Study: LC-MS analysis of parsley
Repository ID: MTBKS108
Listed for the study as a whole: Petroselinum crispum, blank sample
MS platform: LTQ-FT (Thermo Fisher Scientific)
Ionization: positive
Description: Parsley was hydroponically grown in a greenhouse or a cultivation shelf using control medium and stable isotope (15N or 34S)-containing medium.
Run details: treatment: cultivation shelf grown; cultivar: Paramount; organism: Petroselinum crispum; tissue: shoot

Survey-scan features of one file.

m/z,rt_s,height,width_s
444.1557,936,3.4e5,51
358.1701,1091,3.8e5,122
522.2173,1095,2.5e5,65
379.0994,1098,4.6e5,161
719.2354,1106,2.8e5,138
308.0905,1218,5.9e6,14
648.2266,1218,5.6e5,14
604.2008,1218,3.8e5,10
332.1334,1221,6.2e5,12
533.2225,1279,2.6e5,34
417.1959,1282,3.1e6,24
371.1543,1282,1.0e6,27
325.1127,1282,3.2e5,27
548.2024,1286,1.2e6,30
209.1018,1286,7.2e5,33
444.1555,1286,4.8e5,34
226.1283,1286,4.5e5,34
547.7000,1286,4.0e5,34
247.0576,1286,3.2e5,34
540.2166,1286,2.6e5,31
470.1074,1289,2.4e5,42
358.1701,1295,6.5e5,162
379.0995,1302,4.1e5,161
719.2355,1359,2.7e5,105
698.3062,1374,3.3e5,135
384.2223,1407,2.5e5,16
472.2378,1413,3.6e5,26
502.2487,1429,3.2e5,14
741.3004,1431,4.4e5,11
388.1808,1431,4.4e5,20
758.3272,1431,2.5e5,11
552.2279,1442,3.9e5,20
698.3066,1500,3.6e6,17
358.1703,1500,1.9e6,17
473.1860,1500,8.8e5,14
719.2367,1500,8.7e5,17
605.2287,1500,7.0e5,11
379.0997,1500,4.9e5,20
265.0916,1500,4.3e5,14
295.1021,1500,4.0e5,17
386.2014,1500,3.5e5,17
703.2620,1500,3.2e5,17
681.2812,1500,2.7e5,14
341.1438,1500,2.5e5,17
549.2386,1500,2.5e5,14
708.2398,1500,2.4e5,17
878.3139,1500,2.4e5,11
538.1267,1570,1.1e6,18
314.1442,1574,2.7e5,25
583.2419,1581,3.2e5,16
416.1756,1581,3.1e5,16
300.1650,1597,2.5e5,28
498.1392,1607,4.0e5,25
583.2415,1610,1.1e6,18
445.2274,1610,6.6e5,18
223.1174,1610,5.4e5,22
582.7383,1610,5.2e5,18
472.1869,1610,4.1e5,18
568.2624,1610,3.1e5,18
575.2561,1610,2.7e5,18
385.1699,1610,2.7e5,18
321.0942,1626,3.5e5,23
300.1649,1626,3.3e5,19
411.1126,1641,4.0e5,25
474.1811,1641,3.7e5,30
487.2019,1669,3.2e5,18
411.1127,1671,3.2e5,16
666.2811,1674,2.8e5,16
474.1812,1674,2.7e5,16
726.3378,1692,3.3e6,14
372.1861,1692,2.3e6,19
487.2019,1692,7.3e5,14
619.2444,1692,6.2e5,14
295.1020,1692,5.5e5,14
747.2672,1692,5.0e5,15
393.1156,1692,4.5e5,19
355.1596,1692,4.0e5,15
709.3117,1692,3.3e5,14
577.2700,1692,2.9e5,14
265.0917,1692,2.7e5,14
841.3539,1692,2.4e5,14
520.2386,1695,1.8e6,21
400.2173,1695,3.0e5,19
874.3913,1695,3.0e5,15
913.3470,1695,2.5e5,14
736.2737,1695,2.3e5,14
589.1966,1725,3.4e6,17
606.2233,1725,1.4e6,17
312.1286,1725,1.2e6,17
277.0915,1725,6.7e5,17
543.1550,1725,6.0e5,17
627.1524,1725,4.2e5,17
333.0578,1725,3.4e5,17
497.1133,1725,2.7e5,17
249.0602,1725,2.4e5,17
460.1807,1731,2.4e6,26
754.2756,1731,3.2e5,23
520.2381,1739,3.2e5,23
166.0860,1739,2.8e5,21
589.1966,1755,1.4e6,16
